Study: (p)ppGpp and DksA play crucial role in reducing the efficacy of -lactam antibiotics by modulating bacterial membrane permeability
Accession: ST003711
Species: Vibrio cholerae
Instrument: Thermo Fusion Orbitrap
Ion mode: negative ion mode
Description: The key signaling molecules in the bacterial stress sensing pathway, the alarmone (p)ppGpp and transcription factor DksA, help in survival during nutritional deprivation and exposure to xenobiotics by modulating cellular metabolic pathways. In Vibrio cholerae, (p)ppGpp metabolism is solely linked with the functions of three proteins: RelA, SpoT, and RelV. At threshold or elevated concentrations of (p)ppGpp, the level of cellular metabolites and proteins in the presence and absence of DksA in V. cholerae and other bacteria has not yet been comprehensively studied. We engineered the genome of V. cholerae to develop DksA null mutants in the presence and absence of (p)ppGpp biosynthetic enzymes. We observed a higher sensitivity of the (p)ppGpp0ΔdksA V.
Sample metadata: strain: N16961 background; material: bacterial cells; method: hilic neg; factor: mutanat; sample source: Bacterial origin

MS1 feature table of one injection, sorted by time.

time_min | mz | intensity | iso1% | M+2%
2.65 | 202.9874 | 9.7e3 | - | -
2.65 | 301.0209 | 8.1e3 | - | -
2.65 | 82.0296 | 7.5e3 | - | -
2.65 | 102.9567 | 6.3e3 | - | -
2.65 | 141.0920 | 5.4e3 | - | -
2.68 | 571.8209 | 1.7e4 | - | -
2.68 | 325.0656 | 9.6e3 | - | -
2.68 | 400.9563 | 7.7e3 | - | -
2.68 | 203.0187 | 7.3e3 | - | -
2.71 | 423.9557 | 5.8e4 | - | -
2.71 | 372.0704 | 4.8e4 | - | -
2.71 | 316.1879 | 4.4e4 | - | -
2.71 | 133.0141 | 4.4e4 | - | -
2.71 | 358.0547 | 4.1e4 | - | -
2.71 | 332.0519 | 3.5e4 | - | -
2.71 | 497.8883 | 3.2e4 | - | -
2.71 | 495.8911 | 3.1e4 | - | -
2.71 | 384.0025 | 2.3e4 | - | -
2.71 | 374.0186 | 2.2e4 | - | -
2.71 | 385.9997 | 1.9e4 | - | -
2.71 | 487.1319 | 1.7e4 | - | -
2.71 | 499.8854 | 1.6e4 | - | -
2.71 | 405.9846 | 1.4e4 | - | -
2.71 | 573.8181 | 1.1e4 | - | -
2.71 | 569.8238 | 1.1e4 | - | -
2.71 | 481.9145 | 9.8e3 | - | -
2.71 | 434.9349 | 9.3e3 | - | -
2.71 | 401.2408 | 7.9e3 | - | -
2.71 | 85.9994 | 5.3e3 | - | -
2.74 | 312.0951 | 5.4e4 | 14 | -
2.74 | 161.0091 | 5.3e4 | - | -
2.74 | 341.0394 | 4.9e4 | - | -
2.74 | 155.0016 | 2.5e4 | - | -
2.74 | 377.0839 | 2.4e4 | - | -
2.74 | 405.0788 | 2.3e4 | - | -
2.74 | 326.2087 | 2.0e4 | - | -
2.74 | 300.1929 | 1.9e4 | - | -
2.74 | 390.2036 | 1.7e4 | - | -
2.77 | 462.1731 | 4.6e4 | - | -
2.77 | 452.1411 | 3.9e4 | - | -
2.77 | 493.2041 | 3.4e4 | - | -
2.77 | 305.0675 | 2.6e4 | - | -
2.80 | 272.1618 | 5.0e4 | - | -
2.80 | 256.0773 | 3.7e4 | - | -
2.80 | 144.0301 | 3.4e4 | - | -
2.80 | 188.0928 | 2.9e4 | - | -
2.80 | 362.1723 | 2.9e4 | - | -
2.80 | 199.0378 | 2.8e4 | - | -
2.80 | 88.0402 | 2.7e4 | - | -
2.80 | 387.2250 | 2.6e4 | - | -
2.80 | 249.0916 | 2.4e4 | - | -
2.80 | 176.0564 | 2.1e4 | - | -
2.80 | 126.0180 | 1.8e4 | - | -
2.80 | 100.0402 | 1.1e4 | - | -
2.83 | 161.0454 | 6.1e4 | - | -
2.83 | 74.0246 | 5.6e4 | - | -
2.83 | 329.1832 | 5.6e4 | - | -
2.83 | 304.1515 | 5.5e4 | - | -
2.83 | 355.0884 | 4.8e4 | - | -
2.83 | 328.1880 | 4.7e4 | - | -
2.83 | 250.9732 | 4.0e4 | - | -
2.83 | 284.0659 | 3.9e4 | - | -
2.83 | 485.2730 | 3.8e4 | - | -
2.83 | 444.2466 | 3.6e4 | - | -
2.83 | 192.0336 | 3.5e4 | - | -
2.83 | 312.1930 | 3.4e4 | - | -
2.83 | 324.1334 | 3.2e4 | - | -
2.83 | 323.0887 | 3.1e4 | - | -
2.83 | 228.0515 | 3.0e4 | - | -
2.83 | 189.0404 | 2.9e4 | - | -
2.83 | 458.2622 | 2.8e4 | - | -
2.83 | 414.2360 | 2.7e4 | - | -
2.83 | 457.2670 | 2.7e4 | - | -
2.83 | 400.2203 | 2.5e4 | - | -
2.83 | 99.0450 | 2.3e4 | - | -
2.83 | 292.1305 | 2.3e4 | - | -
2.83 | 308.0448 | 2.3e4 | - | -
2.83 | 156.0665 | 2.2e4 | - | -
2.83 | 173.0455 | 2.1e4 | - | -
2.83 | 85.0293 | 2.0e4 | - | -
2.83 | 143.0348 | 2.0e4 | - | -
2.83 | 341.0272 | 1.9e4 | - | -
2.83 | 130.0872 | 1.9e4 | - | -
2.83 | 294.1228 | 1.8e4 | - | -
2.83 | 184.0251 | 1.8e4 | - | -
2.83 | 515.2834 | 1.7e4 | - | -
2.83 | 202.0724 | 1.4e4 | - | -
2.83 | 158.0458 | 1.4e4 | - | -
2.83 | 245.0780 | 1.2e4 | - | -
2.83 | 247.0395 | 1.0e4 | - | -
2.86 | 392.1829 | 6.2e4 | 23 | -
2.86 | 345.1782 | 5.9e4 | - | -
2.86 | 266.0897 | 5.8e4 | - | -
2.86 | 242.0436 | 4.9e4 | - | -
2.86 | 332.1616 | 4.8e4 | - | -
2.86 | 301.1519 | 4.7e4 | - | -
2.86 | 358.9984 | 4.6e4 | - | -
2.86 | 171.0662 | 4.1e4 | - | -
2.86 | 319.0452 | 3.6e4 | - | -
2.86 | 314.1724 | 3.3e4 | - | -
